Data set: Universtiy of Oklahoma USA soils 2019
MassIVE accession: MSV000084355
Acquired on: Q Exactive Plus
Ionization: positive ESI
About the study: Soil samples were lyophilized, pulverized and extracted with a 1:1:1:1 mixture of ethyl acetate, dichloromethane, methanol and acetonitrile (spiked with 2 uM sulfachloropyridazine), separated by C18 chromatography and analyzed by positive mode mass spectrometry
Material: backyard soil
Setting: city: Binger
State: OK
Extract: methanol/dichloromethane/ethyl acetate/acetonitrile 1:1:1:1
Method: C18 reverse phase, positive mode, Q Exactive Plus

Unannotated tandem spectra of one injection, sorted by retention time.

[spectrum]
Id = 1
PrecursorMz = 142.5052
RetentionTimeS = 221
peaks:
56.9428	0.02
60.9583	0.14
60.9872	0.07
72.9377	0.08
78.9977	0.16
90.9479	0.03
97.0079	0.36
102.0134	0.13
113.9639	0.08
118.9677	0.02
120.0237	1.00
138.0333	0.02

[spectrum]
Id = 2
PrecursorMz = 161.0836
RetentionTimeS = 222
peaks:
56.9655	0.30
60.9583	0.08
73.0321	0.04
78.9502	0.09
81.0703	0.06
84.9600	0.21
91.0546	0.04
105.0703	0.05
113.9640	0.17
114.9709	0.16
120.0237	0.06
133.1001	0.05
137.9867	0.37
138.0341	1.00

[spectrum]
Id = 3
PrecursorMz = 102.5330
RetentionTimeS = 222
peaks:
56.9655	1.00
70.0131	0.12
79.0184	0.40
88.0236	0.20

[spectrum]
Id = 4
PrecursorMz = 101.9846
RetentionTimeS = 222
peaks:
56.9655	1.00
70.0131	0.13
79.0184	0.53
88.0236	0.25

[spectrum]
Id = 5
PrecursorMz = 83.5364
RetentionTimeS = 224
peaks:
51.0313	0.19
55.0550	0.20
56.0503	1.00

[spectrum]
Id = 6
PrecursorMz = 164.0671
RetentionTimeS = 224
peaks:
56.9656	0.03
82.0143	0.18
100.0247	1.00
102.0916	0.03
107.0493	0.04
117.9663	0.07
118.0350	0.26
123.0408	0.15
139.0292	0.03
139.9822	0.03
140.0295	0.08
140.9827	0.11
141.0248	0.47
141.0509	0.04

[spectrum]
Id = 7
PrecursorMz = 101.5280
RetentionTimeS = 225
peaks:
56.9655	1.00
70.0131	0.17
79.0184	0.53
88.0236	0.16

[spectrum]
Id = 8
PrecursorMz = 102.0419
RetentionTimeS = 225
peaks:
56.9655	1.00
70.0131	0.10
79.0184	0.52
88.0236	0.24

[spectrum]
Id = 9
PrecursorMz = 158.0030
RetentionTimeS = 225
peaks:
56.9655	0.04
60.9873	0.02
78.9975	0.24
97.0079	0.66
106.9922	0.56
112.0761	0.02
120.0237	0.04
125.0026	1.00
130.0081	0.10
148.0185	0.10
158.0029	0.02

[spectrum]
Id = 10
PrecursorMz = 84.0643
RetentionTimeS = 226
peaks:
56.0502	1.00
57.0706	0.05
67.0548	0.03

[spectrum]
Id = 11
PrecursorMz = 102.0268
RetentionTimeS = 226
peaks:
56.9655	1.00
70.0131	0.15
79.0184	0.51
88.0236	0.21

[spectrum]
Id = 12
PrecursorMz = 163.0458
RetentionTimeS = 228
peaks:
56.9654	0.03
80.9455	0.18
84.9602	0.09
98.9559	0.04
105.0338	0.04
116.9663	0.31
122.0193	0.08
138.0342	0.06
139.9821	0.53
140.0298	1.00
163.0457	0.47

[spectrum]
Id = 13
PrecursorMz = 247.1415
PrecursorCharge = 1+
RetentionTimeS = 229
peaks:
69.0705	0.03
84.9602	0.03
107.0614	0.03
124.0871	0.97
148.0876	0.04
182.9363	0.03
182.9550	0.10
191.9408	0.10
200.9460	0.03
203.9317	0.03
206.1373	0.02
220.1308	0.28
239.0672	0.03
247.1419	1.00

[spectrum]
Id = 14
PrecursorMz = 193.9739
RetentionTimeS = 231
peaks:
58.0658	0.25
107.0494	0.19
135.0440	1.00

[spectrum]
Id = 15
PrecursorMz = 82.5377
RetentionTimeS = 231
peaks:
55.0550	1.00
56.9654	0.73
71.0297	0.75
72.0509	0.17

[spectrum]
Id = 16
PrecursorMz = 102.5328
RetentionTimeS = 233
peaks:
56.9655	1.00
70.0131	0.11
79.0184	0.41
88.0235	0.18

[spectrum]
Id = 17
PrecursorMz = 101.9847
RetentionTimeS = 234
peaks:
56.9655	1.00
70.0131	0.13
79.0183	0.51
88.0235	0.25

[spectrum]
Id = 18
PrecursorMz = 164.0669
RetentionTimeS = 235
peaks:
56.9655	0.02
58.0658	0.03
82.0143	0.12
100.0246	1.00
102.0918	0.02
117.9661	0.02
118.0350	0.20
120.1022	0.02
123.0403	0.15
139.9818	0.02
140.0294	0.04
140.9826	0.09
141.0246	0.34
141.0498	0.03

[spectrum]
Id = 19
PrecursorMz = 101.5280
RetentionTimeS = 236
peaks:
56.9655	1.00
70.0131	0.17
79.0183	0.55
88.0235	0.17

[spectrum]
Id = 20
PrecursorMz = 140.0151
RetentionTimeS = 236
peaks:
56.9655	0.28
57.9356	0.03
74.0970	1.00
80.9455	0.03
114.0890	0.10
116.9651	0.14
116.9725	0.07

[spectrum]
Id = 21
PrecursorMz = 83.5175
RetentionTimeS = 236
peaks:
55.0550	0.21
56.0502	1.00
60.0436	0.17

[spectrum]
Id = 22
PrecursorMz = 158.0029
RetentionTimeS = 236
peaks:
56.9655	0.04
78.9975	0.22
97.0079	0.68
106.9922	0.56
112.1125	0.03
120.0237	0.06
125.0026	1.00
130.0080	0.09
148.0185	0.11
158.0030	0.03

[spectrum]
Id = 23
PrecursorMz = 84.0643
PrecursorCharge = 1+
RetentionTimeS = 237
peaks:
56.0502	1.00
57.0705	0.05
65.0007	0.03
70.0733	0.04

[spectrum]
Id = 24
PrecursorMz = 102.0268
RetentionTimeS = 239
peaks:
56.9655	1.00
70.0131	0.13
79.0184	0.50
88.0236	0.23

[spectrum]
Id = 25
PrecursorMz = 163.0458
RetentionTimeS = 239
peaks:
80.9456	0.18
84.9600	0.06
98.9561	0.04
105.0338	0.03
116.9663	0.24
122.0190	0.07
138.0343	0.06
139.9821	0.49
140.0297	1.00
163.0458	0.49

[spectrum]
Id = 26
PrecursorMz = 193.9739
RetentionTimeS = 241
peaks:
58.0658	0.26
107.0493	0.18
135.0440	1.00

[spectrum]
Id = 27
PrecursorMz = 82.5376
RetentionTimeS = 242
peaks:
55.0549	1.00
56.9655	0.96
71.0296	0.41
79.0064	0.23

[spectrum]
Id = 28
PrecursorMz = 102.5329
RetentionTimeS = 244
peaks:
56.9655	1.00
70.0131	0.12
79.0184	0.40
88.0235	0.20

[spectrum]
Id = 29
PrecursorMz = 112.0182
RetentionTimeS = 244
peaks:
56.9655	0.54
61.0403	0.22
68.0081	0.32
74.9759	0.05
77.0133	1.00
86.0183	0.41
87.0133	0.05
88.0042	0.05
89.0023	0.85
95.1275	0.05
98.0076	0.65

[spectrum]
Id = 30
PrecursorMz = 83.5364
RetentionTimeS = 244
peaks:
56.0502	1.00
67.0502	0.14
77.9402	0.14

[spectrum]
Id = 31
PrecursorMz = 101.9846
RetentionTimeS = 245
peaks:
56.9655	1.00
70.0131	0.10
79.0184	0.51
88.0235	0.21

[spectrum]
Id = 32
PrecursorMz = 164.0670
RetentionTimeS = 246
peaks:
81.9455	0.02
82.0142	0.14
100.0247	1.00
117.9664	0.03
118.0350	0.19
120.1019	0.03
123.0405	0.17
140.0298	0.07
140.9827	0.08
141.0246	0.38
141.0504	0.04
164.0693	0.02

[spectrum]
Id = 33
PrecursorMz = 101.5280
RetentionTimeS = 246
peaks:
56.9655	1.00
70.0131	0.17
79.0183	0.53
88.0235	0.16

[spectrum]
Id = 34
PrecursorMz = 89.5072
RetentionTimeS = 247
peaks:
51.8959	0.04
61.0291	0.53
70.0658	0.05
72.0813	1.00

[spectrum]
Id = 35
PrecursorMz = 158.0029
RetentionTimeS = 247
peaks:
56.9655	0.05
78.9975	0.23
97.0079	0.64
106.9921	0.55
112.0759	0.03
120.0235	0.06
125.0025	1.00
130.0080	0.09
148.0185	0.11
158.0031	0.04

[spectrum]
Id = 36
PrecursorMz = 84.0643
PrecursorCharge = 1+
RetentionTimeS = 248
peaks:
56.0502	1.00
67.0548	0.03

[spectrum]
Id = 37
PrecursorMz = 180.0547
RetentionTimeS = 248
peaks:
54.0345	0.06
56.9655	1.00
97.9916	0.29
103.0069	0.02
116.0019	0.15
139.0178	0.03
156.9740	0.02
159.9913	0.02
174.9847	0.19

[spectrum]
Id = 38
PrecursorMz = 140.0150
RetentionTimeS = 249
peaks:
56.9655	0.23
74.0970	1.00
114.0889	0.10
116.9651	0.10
116.9730	0.04

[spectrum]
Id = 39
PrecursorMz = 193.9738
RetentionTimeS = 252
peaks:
58.0658	0.25
107.0493	0.16
135.0440	1.00
138.0549	0.05
176.0707	0.02

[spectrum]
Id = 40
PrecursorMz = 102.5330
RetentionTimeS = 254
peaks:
56.9655	1.00
70.0131	0.09
79.0184	0.38
88.0236	0.22

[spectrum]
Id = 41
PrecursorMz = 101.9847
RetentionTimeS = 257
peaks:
56.9655	1.00
70.0131	0.15
79.0184	0.50
88.0235	0.24

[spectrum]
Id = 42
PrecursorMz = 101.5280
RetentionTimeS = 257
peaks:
56.9655	1.00
70.0131	0.17
79.0183	0.53
88.0235	0.17

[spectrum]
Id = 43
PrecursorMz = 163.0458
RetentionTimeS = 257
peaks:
80.9454	0.10
84.9599	0.05
98.9558	0.03
105.0338	0.05
116.9664	0.19
117.0700	0.04
122.0191	0.07
138.0339	0.07
139.9820	0.37
140.0297	1.00
145.0646	0.03
163.0457	0.54

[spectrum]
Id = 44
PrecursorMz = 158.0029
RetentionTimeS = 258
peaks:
56.9656	0.06
78.9975	0.23
97.0079	0.61
106.9922	0.54
120.0238	0.06
125.0025	1.00
130.0079	0.11
148.0183	0.11
158.0032	0.04

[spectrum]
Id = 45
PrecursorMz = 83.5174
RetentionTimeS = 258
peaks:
55.0550	0.37
56.0503	1.00
56.6929	0.24
71.2728	0.96

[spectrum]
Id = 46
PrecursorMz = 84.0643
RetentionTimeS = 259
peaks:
56.0502	1.00
75.0012	0.03

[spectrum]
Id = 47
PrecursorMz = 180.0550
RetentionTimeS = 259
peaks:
54.0346	0.04
56.9655	1.00
97.9916	0.28
116.0020	0.15
139.0178	0.03
174.9848	0.14

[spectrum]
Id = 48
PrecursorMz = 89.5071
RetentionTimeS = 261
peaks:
61.0291	0.33
72.0449	0.14
72.0814	1.00
87.8750	0.03

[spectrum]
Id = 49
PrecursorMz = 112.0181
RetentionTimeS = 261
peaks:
53.0401	0.04
56.9655	0.49
59.0028	0.06
61.0404	0.26
68.0080	0.36
71.0435	0.22
77.0134	1.00
86.0187	0.44
89.0024	0.72
98.0077	0.45

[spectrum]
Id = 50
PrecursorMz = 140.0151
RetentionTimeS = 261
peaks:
56.9655	0.32
74.0970	1.00
80.9455	0.02
114.0890	0.11
116.9663	0.10
116.9724	0.08

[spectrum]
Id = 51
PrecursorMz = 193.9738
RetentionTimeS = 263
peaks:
58.0658	0.26
107.0494	0.18
135.0441	1.00

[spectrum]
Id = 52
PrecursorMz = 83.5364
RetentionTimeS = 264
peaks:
56.0502	1.00
74.5157	0.15

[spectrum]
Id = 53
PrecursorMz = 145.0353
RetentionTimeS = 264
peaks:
60.9871	0.05
78.9975	0.07
97.0080	0.10
104.0087	0.04
121.9663	0.04
122.0194	1.00
145.0352	0.10

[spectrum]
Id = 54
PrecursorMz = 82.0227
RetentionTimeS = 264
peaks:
56.6089	0.02
56.9655	1.00
58.5053	0.05
67.5104	0.18
71.7059	0.04
76.5158	0.11
79.0184	0.04

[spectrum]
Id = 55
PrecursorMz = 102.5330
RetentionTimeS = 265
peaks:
56.9655	1.00
70.0130	0.13
79.0184	0.45
88.0236	0.20

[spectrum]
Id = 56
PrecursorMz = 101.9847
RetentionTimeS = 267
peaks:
56.9655	1.00
70.0132	0.13
79.0184	0.56
88.0235	0.24

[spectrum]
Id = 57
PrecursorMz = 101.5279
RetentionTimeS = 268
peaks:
56.9655	1.00
70.0131	0.17
79.0183	0.54
88.0235	0.16

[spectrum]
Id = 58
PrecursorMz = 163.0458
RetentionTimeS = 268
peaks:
80.9455	0.09
84.9601	0.03
98.9560	0.03
105.0337	0.25
116.9664	0.13
122.0191	0.08
138.0338	0.06
139.9820	0.26
140.0297	1.00
163.0457	0.52

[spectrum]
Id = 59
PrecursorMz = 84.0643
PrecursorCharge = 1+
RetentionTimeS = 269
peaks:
56.0502	1.00

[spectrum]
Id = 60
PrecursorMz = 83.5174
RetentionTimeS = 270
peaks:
55.0552	0.47
56.0502	1.00
58.0981	0.38
71.8165	0.40

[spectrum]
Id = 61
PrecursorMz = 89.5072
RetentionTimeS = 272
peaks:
61.0290	0.29
72.0448	0.08
72.0485	0.04
72.0813	1.00

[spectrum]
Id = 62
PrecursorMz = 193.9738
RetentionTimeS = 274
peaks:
56.9655	0.07
58.0658	0.26
107.0493	0.19
124.0518	0.03
135.0440	1.00
176.0702	0.02

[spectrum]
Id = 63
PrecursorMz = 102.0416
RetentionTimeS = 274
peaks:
56.9655	1.00
70.0131	0.16
79.0184	0.47
88.0236	0.24

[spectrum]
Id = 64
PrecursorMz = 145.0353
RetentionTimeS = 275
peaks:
60.9871	0.05
78.9975	0.07
84.9601	0.02
97.0079	0.10
104.0088	0.04
121.9662	0.03
122.0193	1.00
145.0350	0.12

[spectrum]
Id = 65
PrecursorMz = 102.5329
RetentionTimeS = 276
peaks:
56.9655	1.00
70.0132	0.13
79.0184	0.42
88.0236	0.20

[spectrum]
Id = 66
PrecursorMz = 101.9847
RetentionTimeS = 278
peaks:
56.9655	1.00
70.0131	0.14
79.0183	0.48
88.0235	0.23

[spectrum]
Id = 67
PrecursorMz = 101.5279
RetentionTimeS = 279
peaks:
56.9655	1.00
70.0131	0.16
79.0183	0.50
88.0235	0.16

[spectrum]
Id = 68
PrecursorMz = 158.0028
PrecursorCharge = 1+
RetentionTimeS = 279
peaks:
56.9655	0.06
57.0705	0.04
78.9975	0.23
97.0079	0.61
102.0917	0.06
106.9922	0.57
112.1122	0.04
120.0238	0.06
125.0026	1.00
130.0080	0.12
148.0186	0.12

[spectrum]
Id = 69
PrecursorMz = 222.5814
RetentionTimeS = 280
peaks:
54.0346	0.10
56.9655	0.29
103.0069	0.17
121.0173	0.07
158.9697	0.06
163.0178	0.06
170.0123	0.06
176.9805	1.00
181.9859	0.07
184.0279	0.09
188.0230	0.18
194.9910	0.12
199.9965	0.68
202.0386	0.21

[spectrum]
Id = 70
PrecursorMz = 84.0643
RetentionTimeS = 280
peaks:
56.0502	1.00
57.0705	0.04
64.0440	0.03
69.9640	0.25

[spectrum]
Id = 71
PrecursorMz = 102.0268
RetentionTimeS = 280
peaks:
56.9655	1.00
70.0131	0.18
79.0184	0.49
88.0236	0.30

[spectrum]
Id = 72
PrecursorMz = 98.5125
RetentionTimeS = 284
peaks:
56.9655	1.00

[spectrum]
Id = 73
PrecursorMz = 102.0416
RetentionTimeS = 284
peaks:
56.9655	1.00
70.0131	0.16
79.0184	0.48
88.0236	0.24

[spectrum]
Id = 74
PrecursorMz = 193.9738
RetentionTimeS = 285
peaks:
58.0658	0.24
107.0494	0.19
135.0440	1.00
170.9579	0.02
176.0704	0.02

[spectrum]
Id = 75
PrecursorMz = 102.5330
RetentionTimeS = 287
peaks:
56.9655	1.00
70.0132	0.13
79.0184	0.37
88.0236	0.24

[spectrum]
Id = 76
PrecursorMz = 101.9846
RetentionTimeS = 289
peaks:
56.9655	1.00
70.0131	0.13
79.0184	0.50
88.0235	0.25

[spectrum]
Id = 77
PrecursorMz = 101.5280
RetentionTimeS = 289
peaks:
56.9655	1.00
70.0131	0.16
79.0183	0.50
88.0235	0.17

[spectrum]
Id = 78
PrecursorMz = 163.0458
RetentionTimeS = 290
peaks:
80.9456	0.07
84.9602	0.04
105.0336	0.05
116.9663	0.09
122.0191	0.06
138.0342	0.08
139.9820	0.19
140.0297	1.00
163.0457	0.58

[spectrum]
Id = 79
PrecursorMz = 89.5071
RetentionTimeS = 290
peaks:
61.0291	0.24
72.0449	0.08
72.0814	1.00

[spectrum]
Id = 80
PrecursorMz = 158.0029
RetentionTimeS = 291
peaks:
56.9654	0.06
57.0706	0.16
78.9975	0.24
97.0079	0.66
102.0917	0.47
106.9922	0.56
112.0758	0.02
112.1120	0.05
120.0236	0.07
125.0025	1.00
130.0079	0.10
148.0184	0.16
158.0036	0.02

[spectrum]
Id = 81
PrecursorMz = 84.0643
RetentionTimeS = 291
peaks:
56.0502	1.00

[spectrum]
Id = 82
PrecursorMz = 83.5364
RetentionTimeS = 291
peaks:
51.7438	0.22
56.0503	0.63
71.1671	1.00
75.6833	0.30
77.8894	0.24

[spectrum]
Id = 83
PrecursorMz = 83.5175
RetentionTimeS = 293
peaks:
55.0550	0.65
56.0501	1.00
63.6409	0.38
71.2724	0.98

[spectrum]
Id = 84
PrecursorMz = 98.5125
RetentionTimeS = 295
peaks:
56.9655	1.00

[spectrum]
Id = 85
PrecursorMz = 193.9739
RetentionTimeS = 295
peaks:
58.0658	0.27
107.0494	0.16
135.0441	1.00
152.9468	0.02

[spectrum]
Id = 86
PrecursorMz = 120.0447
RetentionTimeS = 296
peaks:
97.0080	0.06
102.0917	1.00
120.0444	0.11

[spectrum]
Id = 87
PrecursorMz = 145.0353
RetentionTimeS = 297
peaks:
60.9871	0.05
78.9975	0.07
97.0079	0.11
104.0087	0.03
121.9662	0.05
122.0193	1.00
145.0351	0.13

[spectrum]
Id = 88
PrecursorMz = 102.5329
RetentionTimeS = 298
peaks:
56.9655	1.00
70.0132	0.11
79.0184	0.47
88.0235	0.21

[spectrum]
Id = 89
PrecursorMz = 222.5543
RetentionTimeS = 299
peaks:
56.9655	0.23
82.9954	0.05
85.0112	0.03
97.9916	0.08
116.0020	0.03
122.0093	0.05
123.0174	0.03
158.9697	0.06
171.9917	0.05
174.9849	0.04
176.9805	1.00
181.9858	0.08
194.9912	0.15
199.9965	0.75

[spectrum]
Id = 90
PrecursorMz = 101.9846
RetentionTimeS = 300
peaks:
56.9655	1.00
69.9558	0.04
70.0132	0.15
79.0184	0.49
88.0235	0.22
97.0288	0.02

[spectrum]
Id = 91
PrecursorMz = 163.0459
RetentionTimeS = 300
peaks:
80.9455	0.07
84.9601	0.03
105.0338	0.06
116.9663	0.11
122.0192	0.07
138.0343	0.07
139.9821	0.21
140.0297	1.00
163.0457	0.59
